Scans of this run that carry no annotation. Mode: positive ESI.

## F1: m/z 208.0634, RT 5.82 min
masses <- c(102.971, 125.991, 143.997, 179.032, 185.048, 189.958, 194.052, 199.061, 206.061, 208.065)
heights <- c(142, 108, 100, 127, 607, 120, 394, 299, 132, 999)

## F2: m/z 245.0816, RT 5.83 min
masses <- c(131.050, 147.045, 175.040, 187.041, 189.051, 203.071, 204.074, 227.073, 229.089, 245.084)
heights <- c(80, 89, 326, 96, 122, 999, 119, 94, 123, 837)

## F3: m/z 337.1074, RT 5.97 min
masses <- c(168.060, 171.084, 227.062, 229.083, 256.157, 308.056, 312.932, 315.114, 333.072, 337.103)
heights <- c(90, 96, 90, 90, 98, 90, 90, 96, 93, 999)

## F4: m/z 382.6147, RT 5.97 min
masses <- c(211.080, 229.089, 257.070, 266.075, 275.078, 285.039, 362.097, 371.109, 380.080, 380.112)
heights <- c(168, 171, 292, 819, 534, 195, 168, 999, 177, 388)

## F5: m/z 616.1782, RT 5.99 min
masses <- c(281.075, 361.239, 483.119, 498.154, 499.149, 556.169, 557.161, 558.166, 614.181, 616.177)
heights <- c(51, 62, 87, 218, 76, 59, 397, 161, 99, 999)

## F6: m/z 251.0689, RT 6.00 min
masses <- c(117.071, 141.025, 149.060, 159.036, 180.930, 198.099, 209.039, 220.124, 249.182, 251.070)
heights <- c(51, 39, 34, 67, 39, 36, 40, 40, 46, 999)

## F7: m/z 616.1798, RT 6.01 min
masses <- c(361.235, 496.164, 497.145, 498.151, 499.160, 557.162, 558.166, 559.175, 614.191, 616.176)
heights <- c(107, 60, 55, 249, 72, 443, 227, 59, 88, 999)

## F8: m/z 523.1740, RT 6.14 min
masses <- c(259.097, 260.100, 261.104, 265.085, 266.087, 281.077, 296.080, 401.118, 416.118, 521.157)
heights <- c(145, 140, 147, 999, 107, 163, 99, 85, 93, 63)

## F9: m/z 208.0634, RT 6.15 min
masses <- c(84.961, 149.026, 167.038, 176.044, 185.047, 186.979, 188.045, 194.054, 199.066, 200.055)
heights <- c(83, 80, 361, 999, 783, 64, 98, 163, 75, 65)

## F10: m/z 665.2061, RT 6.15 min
masses <- c(259.097, 287.076, 296.082, 333.066, 410.128, 416.122, 425.127, 536.163, 536.663, 537.164)
heights <- c(260, 277, 349, 196, 111, 661, 133, 999, 535, 251)

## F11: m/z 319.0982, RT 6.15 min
masses <- c(229.054, 259.098, 278.072, 281.080, 287.077, 288.085, 296.083, 299.089, 305.088, 315.061)
heights <- c(61, 273, 141, 376, 276, 61, 627, 99, 999, 68)

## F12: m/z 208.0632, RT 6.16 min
masses <- c(84.962, 125.984, 143.997, 167.035, 176.043, 184.968, 185.046, 188.049, 194.052, 208.064)
heights <- c(153, 269, 211, 220, 999, 243, 886, 127, 562, 675)

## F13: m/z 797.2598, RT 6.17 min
masses <- c(281.080, 282.084, 299.090, 300.094, 322.111, 323.115, 539.169, 540.170)
heights <- c(999, 121, 258, 53, 29, 21, 371, 101)

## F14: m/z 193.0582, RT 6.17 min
masses <- c(135.044, 146.964, 150.939, 152.013, 152.030, 161.037, 161.091, 169.058, 170.044, 178.057)
heights <- c(269, 150, 246, 146, 182, 566, 246, 160, 999, 137)

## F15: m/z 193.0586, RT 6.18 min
masses <- c(128.949, 134.024, 152.031, 160.990, 161.038, 169.070, 170.042, 170.954, 179.049, 193.056)
heights <- c(172, 141, 308, 180, 370, 189, 999, 145, 202, 348)

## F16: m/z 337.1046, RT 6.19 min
masses <- c(131.089, 143.089, 158.929, 247.096, 290.199, 296.086, 317.170, 335.178, 335.282, 337.106)
heights <- c(183, 107, 111, 100, 142, 152, 124, 162, 166, 999)

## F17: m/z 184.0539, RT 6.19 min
masses <- c(134.981, 143.026, 151.989, 152.036, 159.974, 161.037, 170.043, 179.049, 182.053, 184.056)
heights <- c(167, 253, 171, 253, 249, 493, 999, 845, 321, 352)

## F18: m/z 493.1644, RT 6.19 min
masses <- c(251.074, 259.099, 265.082, 266.087, 267.094, 281.078, 377.108, 386.111, 387.119, 491.143)
heights <- c(120, 84, 999, 206, 109, 133, 140, 186, 96, 80)

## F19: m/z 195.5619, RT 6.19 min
masses <- c(143.023, 147.039, 152.030, 155.087, 161.038, 170.042, 173.049, 179.048, 183.075, 193.056)
heights <- c(95, 106, 135, 102, 401, 999, 188, 446, 69, 399)

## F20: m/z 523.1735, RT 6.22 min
masses <- c(251.062, 265.084, 266.088, 279.064, 281.080, 282.087, 297.111, 498.492, 521.157, 523.174)
heights <- c(113, 999, 122, 192, 169, 103, 419, 111, 110, 491)

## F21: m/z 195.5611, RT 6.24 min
masses <- c(135.048, 152.034, 161.036, 170.042, 171.048, 173.048, 179.047, 184.058, 191.057, 193.059)
heights <- c(89, 75, 655, 999, 97, 97, 579, 104, 89, 383)

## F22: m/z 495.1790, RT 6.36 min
masses <- c(251.075, 252.074, 265.083, 266.085, 267.100, 267.146, 268.103, 269.076, 275.077, 385.116)
heights <- c(100, 28, 266, 82, 999, 28, 132, 34, 25, 26)

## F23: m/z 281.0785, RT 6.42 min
masses <- c(101.950, 134.105, 202.158, 220.924, 247.029, 259.106, 260.116, 265.920, 274.063, 281.081)
heights <- c(66, 58, 62, 55, 63, 66, 65, 47, 97, 999)

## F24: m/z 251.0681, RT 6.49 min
masses <- c(155.922, 157.010, 159.035, 176.926, 218.058, 218.857, 227.113, 232.983, 240.007, 251.071)
heights <- c(84, 91, 65, 78, 84, 104, 78, 88, 91, 999)

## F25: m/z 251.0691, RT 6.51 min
masses <- c(115.964, 144.951, 149.025, 177.047, 181.089, 195.059, 207.038, 218.097, 229.994, 251.070)
heights <- c(94, 70, 92, 171, 77, 104, 94, 112, 77, 999)

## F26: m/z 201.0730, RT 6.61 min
masses <- c(136.839, 156.073, 158.067, 176.969, 178.058, 187.064, 190.068, 192.069, 197.042, 201.076)
heights <- c(115, 75, 87, 100, 999, 735, 82, 155, 75, 415)

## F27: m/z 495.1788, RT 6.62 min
masses <- c(245.119, 246.121, 251.069, 252.072, 267.100, 269.077, 283.091, 285.111, 387.135, 387.166)
heights <- c(129, 110, 999, 187, 997, 247, 110, 371, 169, 134)

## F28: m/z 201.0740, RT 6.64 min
masses <- c(146.958, 151.049, 158.070, 160.051, 169.055, 178.059, 187.061, 192.070, 199.072, 201.075)
heights <- c(81, 88, 88, 111, 128, 920, 999, 138, 98, 539)

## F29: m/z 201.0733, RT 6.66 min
masses <- c(128.061, 140.030, 169.051, 176.975, 178.058, 187.062, 189.029, 192.229, 199.070, 201.074)
heights <- c(70, 124, 111, 111, 999, 383, 104, 68, 126, 567)

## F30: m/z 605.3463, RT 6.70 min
masses <- c(121.100, 125.057, 161.132, 201.125, 259.167, 260.173, 361.235, 362.239, 402.253, 492.167)
heights <- c(20, 46, 93, 25, 291, 55, 999, 163, 20, 29)

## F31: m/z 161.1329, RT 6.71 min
masses <- c(81.070, 105.070, 118.056, 119.087, 132.094, 158.868, 161.134)
heights <- c(42, 72, 27, 100, 45, 49, 999)

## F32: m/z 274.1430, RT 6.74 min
masses <- c(161.062, 162.069, 211.988, 219.066, 229.084, 230.001, 234.945, 255.068, 256.134, 262.029)
heights <- c(143, 64, 67, 999, 96, 79, 116, 60, 67, 57)

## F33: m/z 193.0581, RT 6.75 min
masses <- c(133.029, 135.042, 136.932, 161.037, 170.017, 170.041, 177.053, 178.059, 179.048, 193.062)
heights <- c(168, 208, 133, 999, 159, 447, 150, 292, 946, 128)

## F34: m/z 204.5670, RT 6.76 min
masses <- c(99.079, 109.106, 169.054, 175.017, 178.058, 187.061, 192.045, 193.061, 201.073, 203.066)
heights <- c(402, 321, 609, 367, 907, 850, 494, 413, 999, 551)

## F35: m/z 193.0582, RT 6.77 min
masses <- c(124.040, 133.043, 143.040, 157.067, 161.034, 170.046, 179.048, 184.053, 184.086, 193.055)
heights <- c(235, 313, 162, 255, 598, 999, 309, 181, 215, 421)

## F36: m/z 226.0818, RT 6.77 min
masses <- c(130.077, 131.047, 147.044, 159.045, 163.046, 175.040, 179.069, 187.040, 199.039, 213.058)
heights <- c(96, 225, 234, 317, 82, 999, 105, 308, 152, 239)

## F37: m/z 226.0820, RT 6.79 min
masses <- c(131.048, 153.070, 158.075, 159.046, 175.040, 183.083, 189.058, 201.055, 201.087, 214.064)
heights <- c(234, 186, 364, 360, 999, 189, 215, 193, 252, 349)

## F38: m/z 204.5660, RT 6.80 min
masses <- c(133.042, 147.115, 151.016, 169.061, 170.044, 178.055, 182.047, 187.064, 192.060, 201.071)
heights <- c(674, 976, 453, 650, 662, 999, 430, 941, 929, 720)

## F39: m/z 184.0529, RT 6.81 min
masses <- c(135.043, 141.961, 152.031, 159.969, 161.033, 170.043, 172.965, 180.155, 182.051, 184.052)
heights <- c(145, 192, 196, 282, 414, 999, 137, 115, 393, 239)

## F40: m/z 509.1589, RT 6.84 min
masses <- c(203.179, 251.069, 265.087, 269.078, 275.077, 281.079, 282.082, 299.087, 359.091, 423.359)
heights <- c(70, 529, 102, 147, 60, 999, 200, 259, 53, 68)

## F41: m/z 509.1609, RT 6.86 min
masses <- c(251.070, 265.085, 269.082, 281.041, 281.079, 282.083, 299.091, 371.103, 401.129, 411.214)
heights <- c(415, 132, 114, 88, 999, 102, 258, 109, 90, 76)

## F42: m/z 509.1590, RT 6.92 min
masses <- c(251.068, 252.063, 265.088, 267.102, 269.083, 281.079, 299.088, 300.097, 303.054, 446.859)
heights <- c(329, 66, 110, 107, 98, 999, 260, 94, 80, 68)

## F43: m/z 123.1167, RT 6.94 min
masses <- c(79.015, 80.994, 100.036, 109.062, 113.961, 123.118)
heights <- c(88, 91, 82, 46, 46, 999)

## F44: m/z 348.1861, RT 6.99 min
masses <- c(131.050, 132.056, 161.060, 189.056, 190.055, 229.086, 231.101, 277.013, 325.159, 333.169)
heights <- c(297, 87, 102, 999, 177, 264, 492, 82, 195, 202)

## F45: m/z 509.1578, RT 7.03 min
masses <- c(215.105, 229.085, 251.070, 252.073, 269.072, 277.136, 281.079, 282.082, 299.090, 453.203)
heights <- c(41, 77, 282, 47, 51, 54, 999, 95, 250, 41)

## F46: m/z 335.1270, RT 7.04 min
masses <- c(125.138, 147.046, 151.154, 189.055, 231.101, 250.892, 302.093, 323.106, 327.943, 335.129)
heights <- c(111, 105, 114, 721, 244, 108, 130, 100, 147, 999)

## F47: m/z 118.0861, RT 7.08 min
masses <- c(108.504, 118.087)
heights <- c(114, 999)

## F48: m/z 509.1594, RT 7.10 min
masses <- c(251.071, 252.072, 269.077, 281.080, 282.082, 291.158, 294.038, 299.094, 395.118, 491.142)
heights <- c(270, 86, 129, 999, 65, 63, 63, 153, 62, 74)

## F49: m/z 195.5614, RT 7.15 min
masses <- c(152.032, 161.038, 161.212, 170.041, 173.047, 174.972, 179.046, 182.054, 184.053, 193.057)
heights <- c(287, 713, 145, 999, 131, 105, 555, 408, 174, 980)

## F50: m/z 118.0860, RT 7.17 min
masses <- c(105.068, 118.085)
heights <- c(81, 999)

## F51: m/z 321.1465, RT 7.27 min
masses <- c(147.123, 187.032, 229.049, 281.081, 296.201, 299.088, 305.085, 308.164, 314.178, 321.151)
heights <- c(223, 136, 239, 722, 363, 252, 210, 149, 165, 999)

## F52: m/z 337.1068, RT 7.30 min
masses <- c(146.111, 147.116, 159.035, 177.041, 195.054, 237.065, 254.142, 306.362, 323.689, 337.105)
heights <- c(71, 67, 128, 91, 135, 98, 69, 101, 150, 999)

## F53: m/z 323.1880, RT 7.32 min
masses <- c(121.063, 147.114, 195.054, 205.117, 241.054, 281.079, 282.082, 290.077, 299.094, 323.189)
heights <- c(253, 175, 287, 440, 168, 999, 320, 179, 253, 380)

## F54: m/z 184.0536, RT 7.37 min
masses <- c(131.972, 133.038, 141.959, 152.030, 159.992, 161.005, 161.036, 170.042, 173.045, 182.047)
heights <- c(330, 468, 478, 351, 414, 340, 903, 999, 340, 819)

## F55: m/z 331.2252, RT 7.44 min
masses <- c(81.031, 111.040, 129.054, 133.101, 163.150, 169.086, 203.181, 243.173, 244.171, 261.183)
heights <- c(760, 665, 157, 131, 121, 241, 259, 999, 121, 203)

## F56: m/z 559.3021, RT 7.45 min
masses <- c(81.030, 111.041, 119.088, 137.134, 163.147, 243.173, 244.178, 331.222, 332.229, 372.252)
heights <- c(143, 206, 47, 53, 49, 405, 49, 999, 196, 62)

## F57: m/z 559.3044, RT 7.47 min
masses <- c(81.032, 81.069, 111.040, 203.181, 229.087, 243.174, 251.068, 261.188, 331.226, 332.228)
heights <- c(111, 60, 76, 50, 52, 277, 49, 61, 999, 144)

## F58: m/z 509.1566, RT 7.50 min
masses <- c(251.068, 266.083, 269.082, 281.080, 282.084, 299.087, 371.109, 438.118, 456.790, 507.170)
heights <- c(571, 109, 203, 999, 173, 216, 128, 94, 79, 92)

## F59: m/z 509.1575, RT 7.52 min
masses <- c(149.176, 251.070, 265.089, 267.064, 269.078, 280.809, 281.077, 299.089, 377.006, 509.163)
heights <- c(116, 624, 112, 87, 127, 70, 999, 184, 70, 142)

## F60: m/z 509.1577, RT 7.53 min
masses <- c(251.069, 252.075, 265.084, 275.080, 281.079, 282.081, 298.932, 299.091, 300.086, 322.102)
heights <- c(408, 73, 93, 63, 999, 139, 74, 362, 71, 62)

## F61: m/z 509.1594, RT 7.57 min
masses <- c(245.117, 251.067, 265.085, 269.083, 281.077, 282.076, 299.090, 300.109, 321.070, 371.109)
heights <- c(83, 170, 139, 110, 999, 102, 359, 102, 83, 95)

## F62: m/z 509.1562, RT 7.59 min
masses <- c(219.017, 244.895, 251.068, 252.068, 267.835, 269.078, 281.078, 282.082, 299.088, 358.963)
heights <- c(116, 110, 337, 121, 118, 202, 999, 142, 292, 105)

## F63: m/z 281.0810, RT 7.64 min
masses <- c(84.958, 128.061, 144.929, 149.019, 229.093, 251.125, 260.063, 262.129, 268.063, 281.082)
heights <- c(90, 173, 97, 94, 105, 123, 101, 123, 94, 999)

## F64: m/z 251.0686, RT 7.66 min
masses <- c(105.069, 107.085, 150.961, 191.156, 198.946, 200.950, 232.937, 234.935, 235.175, 251.070)
heights <- c(91, 68, 104, 101, 120, 110, 140, 81, 75, 999)

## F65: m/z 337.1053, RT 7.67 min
masses <- c(159.013, 243.065, 264.148, 283.102, 301.990, 311.331, 311.998, 315.200, 330.936, 337.103)
heights <- c(75, 75, 73, 122, 70, 73, 73, 80, 90, 999)

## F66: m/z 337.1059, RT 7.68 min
masses <- c(145.070, 159.030, 212.088, 216.064, 223.168, 294.913, 313.149, 330.920, 331.218, 337.108)
heights <- c(70, 95, 87, 75, 62, 85, 64, 113, 97, 999)

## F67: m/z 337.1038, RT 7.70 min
masses <- c(177.048, 188.968, 195.063, 244.139, 294.920, 296.078, 315.075, 315.190, 335.271, 337.105)
heights <- c(75, 80, 83, 91, 78, 96, 86, 129, 163, 999)

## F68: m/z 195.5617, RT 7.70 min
masses <- c(152.034, 161.038, 163.029, 170.041, 172.037, 174.974, 179.048, 182.050, 184.054, 193.057)
heights <- c(304, 980, 224, 999, 202, 205, 577, 509, 176, 733)

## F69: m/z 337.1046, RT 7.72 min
masses <- c(98.981, 208.984, 213.980, 230.092, 277.138, 306.197, 315.095, 324.104, 335.125, 337.105)
heights <- c(136, 158, 147, 204, 140, 207, 151, 128, 155, 999)

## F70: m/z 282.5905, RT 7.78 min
masses <- c(168.048, 210.067, 225.088, 262.077, 264.076, 271.081, 272.083, 273.079, 280.089, 281.087)
heights <- c(46, 45, 48, 229, 50, 999, 50, 70, 234, 128)

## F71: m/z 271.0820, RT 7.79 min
masses <- c(177.047, 182.071, 236.044, 243.060, 247.052, 252.057, 262.083, 262.315, 264.067, 271.080)
heights <- c(104, 73, 128, 96, 73, 63, 94, 80, 110, 999)

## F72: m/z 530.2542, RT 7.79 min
masses <- c(131.048, 189.055, 203.071, 229.090, 255.102, 283.133, 377.103, 485.195, 486.200, 530.257)
heights <- c(120, 999, 224, 104, 215, 311, 109, 833, 227, 120)

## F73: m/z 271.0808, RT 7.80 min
masses <- c(159.046, 190.959, 200.989, 227.024, 229.089, 247.021, 256.266, 262.076, 266.075, 271.081)
heights <- c(186, 69, 107, 72, 72, 79, 72, 173, 69, 999)

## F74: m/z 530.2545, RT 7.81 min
masses <- c(131.050, 189.055, 203.069, 229.087, 283.135, 363.085, 377.102, 485.197, 486.204, 530.256)
heights <- c(94, 999, 199, 142, 223, 84, 77, 774, 256, 127)

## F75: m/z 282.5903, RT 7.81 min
masses <- c(177.049, 213.059, 225.091, 262.078, 262.202, 265.052, 269.036, 271.081, 272.084, 280.086)
heights <- c(30, 31, 36, 121, 32, 32, 34, 999, 157, 314)

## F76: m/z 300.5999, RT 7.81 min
masses <- c(185.042, 210.066, 248.070, 262.080, 271.084, 271.298, 280.087, 281.048, 285.051, 289.094)
heights <- c(117, 117, 141, 610, 475, 107, 496, 107, 123, 999)

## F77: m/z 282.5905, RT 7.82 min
masses <- c(168.044, 201.911, 210.070, 251.942, 262.078, 271.082, 272.078, 273.078, 280.089, 281.082)
heights <- c(76, 74, 107, 99, 194, 999, 74, 119, 210, 264)

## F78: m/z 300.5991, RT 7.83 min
masses <- c(175.036, 262.074, 271.081, 271.283, 278.946, 280.085, 283.088, 285.047, 289.092, 290.082)
heights <- c(411, 588, 888, 169, 181, 781, 160, 177, 999, 185)

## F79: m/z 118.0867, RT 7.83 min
masses <- c(116.971, 117.072, 117.958, 118.065, 118.086)
heights <- c(73, 64, 81, 94, 999)

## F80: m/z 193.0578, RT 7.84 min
masses <- c(91.051, 106.014, 128.915, 143.026, 149.108, 161.032, 170.046, 170.964, 179.047, 193.059)
heights <- c(256, 344, 248, 488, 232, 440, 999, 440, 384, 911)

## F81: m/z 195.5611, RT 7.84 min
masses <- c(133.043, 152.033, 161.038, 170.042, 171.046, 173.048, 174.977, 179.045, 182.051, 193.060)
heights <- c(170, 398, 978, 999, 182, 157, 139, 398, 321, 709)

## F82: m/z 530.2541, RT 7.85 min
masses <- c(189.053, 199.033, 203.071, 229.080, 256.110, 283.136, 301.137, 485.201, 486.209, 527.291)
heights <- c(687, 205, 307, 283, 229, 492, 244, 999, 200, 258)

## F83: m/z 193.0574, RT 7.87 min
masses <- c(77.086, 152.030, 161.037, 161.188, 170.043, 170.161, 178.122, 179.049, 182.046, 193.057)
heights <- c(191, 236, 999, 270, 730, 185, 202, 180, 191, 500)

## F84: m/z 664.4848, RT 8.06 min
masses <- c(81.031, 125.058, 163.148, 203.179, 221.193, 243.173, 244.178, 345.240, 346.246, 379.215)
heights <- c(75, 99, 96, 70, 47, 273, 30, 999, 152, 67)

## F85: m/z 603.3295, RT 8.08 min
masses <- c(81.029, 125.058, 136.122, 183.103, 243.172, 244.171, 261.152, 345.241, 346.244, 386.267)
heights <- c(55, 87, 55, 76, 377, 66, 47, 999, 283, 49)

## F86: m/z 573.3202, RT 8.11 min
masses <- c(125.056, 143.068, 161.129, 243.175, 244.178, 345.240, 346.246, 405.123, 560.358, 570.784)
heights <- c(283, 83, 93, 395, 133, 999, 304, 173, 66, 67)

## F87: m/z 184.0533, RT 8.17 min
masses <- c(115.051, 141.957, 142.987, 152.027, 156.962, 170.040, 171.059, 173.046, 182.050, 184.050)
heights <- c(115, 260, 283, 150, 133, 999, 214, 162, 289, 323)

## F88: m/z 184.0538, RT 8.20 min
masses <- c(116.998, 141.959, 159.971, 160.988, 161.038, 161.969, 169.045, 170.043, 179.047, 182.055)
heights <- c(304, 756, 556, 295, 782, 348, 252, 999, 591, 243)

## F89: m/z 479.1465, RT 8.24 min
masses <- c(109.099, 183.044, 251.067, 252.073, 266.076, 269.076, 317.141, 332.387, 337.282, 392.874)
heights <- c(72, 99, 999, 91, 72, 194, 74, 72, 114, 80)

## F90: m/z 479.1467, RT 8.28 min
masses <- c(105.033, 229.087, 251.069, 252.076, 269.082, 270.084, 285.047, 314.887, 457.845, 458.287)
heights <- c(83, 124, 999, 142, 554, 210, 137, 93, 91, 96)

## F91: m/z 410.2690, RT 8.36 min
masses <- c(121.030, 136.943, 147.084, 164.075, 180.065, 248.132, 259.100, 366.058, 405.128, 410.265)
heights <- c(113, 97, 92, 101, 540, 101, 94, 99, 116, 999)

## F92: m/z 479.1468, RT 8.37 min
masses <- c(214.053, 251.070, 252.070, 257.063, 266.066, 269.079, 285.043, 371.098, 436.897, 469.823)
heights <- c(62, 999, 133, 84, 120, 372, 87, 123, 64, 64)

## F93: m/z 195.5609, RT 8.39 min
masses <- c(152.030, 161.036, 170.042, 172.038, 173.050, 179.047, 182.052, 185.058, 193.015, 193.059)
heights <- c(295, 563, 999, 121, 94, 497, 146, 97, 144, 709)

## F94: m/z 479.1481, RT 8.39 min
masses <- c(251.070, 252.073, 260.052, 269.081, 293.095, 374.430, 375.361, 379.992, 380.116, 398.878)
heights <- c(999, 152, 45, 323, 49, 46, 49, 51, 104, 52)

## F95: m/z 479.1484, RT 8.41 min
masses <- c(157.062, 158.966, 251.067, 252.064, 266.072, 269.081, 292.092, 362.106, 371.118, 413.064)
heights <- c(67, 75, 999, 132, 119, 303, 77, 79, 130, 71)

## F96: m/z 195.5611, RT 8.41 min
masses <- c(135.048, 161.036, 162.035, 167.086, 170.043, 174.971, 179.048, 181.821, 182.052, 193.061)
heights <- c(193, 573, 126, 129, 999, 166, 301, 181, 350, 914)

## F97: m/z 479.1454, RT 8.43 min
masses <- c(175.044, 229.084, 251.038, 251.069, 251.265, 252.073, 269.079, 371.104, 377.194, 379.213)
heights <- c(56, 102, 107, 999, 65, 135, 433, 89, 58, 140)

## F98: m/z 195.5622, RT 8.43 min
masses <- c(143.026, 152.031, 161.035, 169.056, 170.043, 173.048, 174.968, 179.046, 182.052, 193.057)
heights <- c(206, 439, 480, 88, 999, 170, 108, 666, 155, 157)

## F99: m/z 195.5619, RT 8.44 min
masses <- c(156.963, 161.037, 170.043, 173.045, 174.969, 179.050, 182.053, 184.054, 186.050, 190.998)
heights <- c(118, 353, 999, 221, 103, 353, 247, 155, 112, 112)

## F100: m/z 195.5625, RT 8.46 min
masses <- c(128.061, 152.035, 161.036, 161.149, 165.962, 170.045, 170.985, 179.047, 182.049, 193.057)
heights <- c(121, 377, 686, 124, 121, 921, 121, 999, 231, 604)

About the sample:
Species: Citrus sinensis
Instrument: maXis 4G
Preparation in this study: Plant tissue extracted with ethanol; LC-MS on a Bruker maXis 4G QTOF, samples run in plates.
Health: Non-Survivor
Strain: Parson Brown
Genotype: rootstock: Sour Orange
Hlb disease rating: 3
Material: Roots
Data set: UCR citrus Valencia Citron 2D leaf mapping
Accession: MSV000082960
